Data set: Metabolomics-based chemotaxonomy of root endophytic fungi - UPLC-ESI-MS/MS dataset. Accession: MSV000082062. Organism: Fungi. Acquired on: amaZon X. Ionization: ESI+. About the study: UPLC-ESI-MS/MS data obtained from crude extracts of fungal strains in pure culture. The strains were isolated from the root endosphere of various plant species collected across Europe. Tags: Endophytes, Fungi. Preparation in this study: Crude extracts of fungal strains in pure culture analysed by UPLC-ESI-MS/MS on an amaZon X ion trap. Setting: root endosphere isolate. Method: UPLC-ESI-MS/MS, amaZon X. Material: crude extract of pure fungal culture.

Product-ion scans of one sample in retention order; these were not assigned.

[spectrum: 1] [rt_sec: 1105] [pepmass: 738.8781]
[456.330, 9999]
[474.319, 5424]
[482.355, 4931]
[457.412, 2629]
[500.402, 2115]
[701.214, 1565]
[465.391, 1451]
[475.241, 1321]
[719.345, 1218]
[235.997, 1199]
[458.260, 1194]
[481.272, 921]
[692.658, 878]
[737.051, 804]
[691.314, 802]
[599.483, 742]
[639.336, 698]
[692.403, 682]
[663.381, 679]
[698.554, 646]
[484.368, 617]
[577.524, 601]
[691.779, 564]
[493.460, 562]
[646.749, 536]
[640.314, 516]
[715.157, 507]
[508.678, 471]
[556.418, 466]
[530.962, 465]
[675.834, 446]
[483.399, 444]
[638.326, 440]
[717.863, 433]
[564.566, 432]
[700.210, 428]
//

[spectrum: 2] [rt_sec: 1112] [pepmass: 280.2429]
[180.058, 9999]
[181.975, 1739]
[153.078, 1295]
[249.068, 797]
[210.009, 514]
[120.013, 472]
[261.188, 363]
[247.983, 329]
[264.934, 303]
[154.107, 301]
[230.053, 293]
[238.786, 286]
[149.007, 283]
[263.085, 277]
[121.101, 275]
[151.972, 259]
[180.833, 258]
[277.304, 239]
[216.981, 222]
[264.021, 220]
[262.168, 207]
//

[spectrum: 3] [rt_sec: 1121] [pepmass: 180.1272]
[159.911, 9999]
[160.965, 2379]
[158.810, 1892]
[158.967, 1424]
[153.029, 785]
[121.148, 726]
[157.865, 484]
[177.897, 388]
[165.958, 259]
//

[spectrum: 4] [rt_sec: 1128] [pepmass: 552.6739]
[361.841, 9999]
[492.309, 5439]
[455.105, 4387]
[490.948, 3337]
[535.889, 3054]
[494.118, 2563]
[492.922, 2468]
[523.284, 2262]
[524.166, 2179]
[491.460, 2137]
[362.801, 2121]
[523.470, 2088]
[494.994, 1889]
[523.803, 1632]
[514.120, 1599]
[497.095, 1501]
[493.141, 1460]
[522.855, 1449]
[359.857, 1387]
[542.522, 1372]
[534.384, 1348]
[509.032, 1316]
[533.616, 1262]
[530.475, 1251]
[494.500, 1246]
[489.722, 1219]
[503.287, 1205]
[453.059, 1203]
[497.906, 1174]
[490.322, 1162]
[491.200, 1108]
[462.834, 1100]
[491.832, 1083]
[472.909, 1042]
[454.040, 1034]
[511.407, 1025]
//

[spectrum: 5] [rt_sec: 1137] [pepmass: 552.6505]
[361.826, 9999]
[494.001, 2436]
[491.271, 2051]
[496.090, 2021]
[492.556, 1844]
[362.753, 1726]
[530.127, 1587]
[494.311, 1460]
[498.426, 1420]
[499.350, 1367]
[510.063, 1295]
[492.962, 1289]
[490.580, 1132]
[454.120, 1082]
[523.254, 1080]
[421.863, 1023]
[550.984, 1010]
[522.188, 996]
[490.889, 960]
[382.159, 934]
[455.191, 933]
[493.396, 904]
[495.518, 893]
[528.621, 888]
[488.092, 861]
[497.346, 848]
[285.178, 841]
[527.082, 837]
[453.107, 819]
[229.068, 759]
[317.803, 752]
[485.459, 750]
[499.077, 731]
[467.774, 724]
[471.774, 707]
[175.147, 702]
//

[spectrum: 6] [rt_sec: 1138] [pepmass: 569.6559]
[361.851, 9999]
[513.192, 2130]
[552.659, 1620]
[457.025, 1332]
[362.792, 1210]
[542.211, 1103]
[550.713, 1056]
[359.813, 1029]
[472.117, 739]
[498.711, 694]
[469.116, 652]
[541.750, 644]
[540.958, 640]
[555.428, 635]
[469.523, 623]
[455.202, 612]
[511.672, 608]
[514.317, 601]
[357.959, 583]
[529.665, 530]
[546.390, 525]
[515.272, 514]
[378.873, 500]
[544.469, 493]
[548.717, 489]
[522.929, 489]
[413.121, 456]
[509.889, 447]
[389.053, 445]
[536.929, 419]
[513.681, 418]
[360.401, 411]
[368.147, 392]
[524.549, 387]
[545.982, 377]
[531.992, 370]
//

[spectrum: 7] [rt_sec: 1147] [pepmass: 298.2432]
[280.070, 9999]
[180.026, 5488]
[281.036, 1355]
[181.031, 754]
[153.018, 729]
[279.073, 462]
[125.118, 299]
[181.977, 286]
//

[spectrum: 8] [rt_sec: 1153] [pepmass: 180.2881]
[153.017, 9999]
[147.949, 8417]
[160.834, 8066]
[159.011, 4599]
[161.866, 2871]
[163.022, 1772]
[164.003, 1691]
[159.897, 1427]
//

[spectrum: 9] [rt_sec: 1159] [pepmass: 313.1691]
[296.022, 9999]
[257.053, 8022]
[285.922, 6450]
[294.154, 5746]
[311.303, 5410]
[123.078, 4990]
[238.147, 4738]
[155.990, 4616]
[293.181, 4365]
[150.990, 3542]
[222.084, 3444]
[281.116, 3391]
[283.991, 3112]
[296.212, 3029]
[257.254, 2724]
[310.772, 2534]
[109.117, 2276]
[288.802, 2112]
[194.865, 2081]
[113.115, 1968]
[139.178, 1843]
[268.928, 1820]
[253.214, 1771]
[171.115, 1581]
[214.959, 1578]
[239.115, 1572]
[237.117, 1561]
[297.740, 1284]
[292.928, 918]
[197.177, 871]
[305.052, 806]
[201.247, 766]
[181.191, 572]
[131.052, 570]
[271.204, 462]
[209.105, 244]
//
